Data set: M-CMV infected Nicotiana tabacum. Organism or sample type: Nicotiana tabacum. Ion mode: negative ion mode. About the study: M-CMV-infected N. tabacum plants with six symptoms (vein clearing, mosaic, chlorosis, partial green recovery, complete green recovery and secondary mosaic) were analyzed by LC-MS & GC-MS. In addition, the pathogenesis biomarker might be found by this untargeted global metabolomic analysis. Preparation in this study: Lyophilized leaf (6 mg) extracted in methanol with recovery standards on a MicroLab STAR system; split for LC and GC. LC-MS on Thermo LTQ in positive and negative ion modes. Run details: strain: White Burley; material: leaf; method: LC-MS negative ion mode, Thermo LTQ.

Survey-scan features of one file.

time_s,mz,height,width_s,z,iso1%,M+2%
326,286.3,3.9e3,1,-,-,-
326,959.4,2.3e3,8,-,-,-
326,411.5,2.2e3,3,-,-,-
326,541.6,2.1e3,2,1,42,-
326,767.6,1.7e3,11,-,-,-
326,287.3,1.5e3,8,-,-,-
326,725.7,1.3e3,3,-,-,-
326,878.5,1.2e3,4,-,-,-
326,679.6,9.8e2,4,-,-,-
326,702.9,9.7e2,4,-,-,-
326,683.7,4.4e3,2,-,-,-
326,511.6,2.3e3,3,-,-,-
326,806.8,2.1e3,6,-,-,-
326,778.6,2.0e3,6,-,-,-
326,667.0,1.6e3,5,-,-,-
326,396.7,1.4e3,4,-,-,-
327,659.1,4.1e3,3,-,-,-
327,307.4,3.7e3,2,-,-,-
327,695.6,3.3e3,3,-,-,-
327,384.4,2.0e3,7,-,-,-
327,902.0,1.6e3,3,-,-,-
327,607.6,1.5e3,9,-,-,-
327,895.7,9.0e2,2,-,-,-
327,830.0,3.8e3,2,-,-,-
327,672.8,3.7e3,4,-,-,-
327,580.5,3.3e3,5,-,-,-
327,516.7,2.9e3,5,-,-,-
327,909.0,2.5e3,3,-,-,-
327,389.4,1.9e3,4,-,-,-
327,988.8,1.6e3,4,-,-,-
327,501.5,1.2e3,7,-,-,-
327,98.1,1.1e3,4,-,-,-
327,723.5,4.6e3,2,1,68,-
327,754.5,3.4e3,17,-,-,-
327,429.4,2.4e3,5,-,-,-
327,457.4,2.3e3,5,-,-,-
327,816.8,1.9e3,5,-,-,-
327,263.4,1.8e3,3,-,-,-
327,361.5,1.6e3,9,-,-,-
327,175.1,1.5e3,6,-,-,-
327,420.7,1.5e3,6,-,-,-
327,960.6,1.2e3,3,-,-,-
327,232.2,1.2e3,5,-,-,-
328,262.3,4.6e3,3,-,-,-
328,765.7,4.4e3,7,-,-,-
328,943.3,2.3e3,4,-,-,-
328,884.9,2.1e3,3,-,-,-
328,813.8,1.7e3,5,-,-,-
328,564.9,1.7e3,6,-,-,-
328,550.7,1.7e3,6,-,-,-
328,585.6,1.5e3,4,-,-,-
328,225.2,1.3e3,4,-,-,-
328,572.9,9.4e2,3,-,-,-
328,860.8,4.8e3,3,-,-,-
328,369.5,2.9e3,3,-,-,-
328,370.7,2.4e3,4,-,-,-
328,499.5,2.0e3,3,-,-,-
328,801.0,1.1e3,6,-,-,-
328,825.5,8.5e2,5,-,-,-
329,448.5,4.9e3,4,-,-,-
329,396.4,4.8e3,2,-,-,-
329,927.6,4.4e3,8,-,-,-
329,400.5,4.1e3,4,-,-,-
329,648.9,4.0e3,2,-,-,-
329,823.8,3.8e3,4,1,44,-
329,624.8,2.9e3,11,-,-,-
329,612.6,2.3e3,3,-,-,-
329,716.9,2.3e3,3,-,-,-
329,865.3,2.0e3,3,-,-,-
329,300.4,1.6e3,3,-,-,-
329,428.9,1.6e3,5,-,-,-
329,198.1,1.5e3,4,-,-,-
329,239.2,1.4e3,5,-,-,-
329,961.7,1.2e3,5,-,-,-
329,451.4,1.2e3,8,-,-,-
329,871.9,1.1e3,4,-,-,-
329,994.4,8.9e2,3,-,-,-
329,877.9,3.6e3,2,-,-,-
329,649.7,3.2e3,4,-,-,-
329,368.6,3.1e3,6,-,-,-
329,967.1,2.6e3,3,-,-,-
329,746.1,2.3e3,3,-,-,-
329,783.7,1.8e3,3,-,-,-
329,987.7,1.7e3,5,-,-,-
329,917.7,1.4e3,6,-,-,-
329,606.9,1.2e3,3,-,-,-
329,998.8,8.7e2,5,-,-,-
330,397.5,3.8e3,3,-,-,-
330,664.8,3.1e3,5,1,36,-
330,766.8,2.7e3,5,-,-,-
330,456.6,2.7e3,5,-,-,-
330,692.8,1.5e3,8,-,-,-
330,139.0,1.2e3,5,-,-,-
330,689.6,1.1e3,6,-,-,-
330,597.6,4.0e3,2,-,-,-
330,581.7,2.8e3,3,-,-,-
330,392.4,2.1e3,6,-,-,-
330,920.7,1.7e3,3,-,-,-
330,621.9,1.5e3,8,-,-,-
330,247.3,9.1e2,2,-,-,-
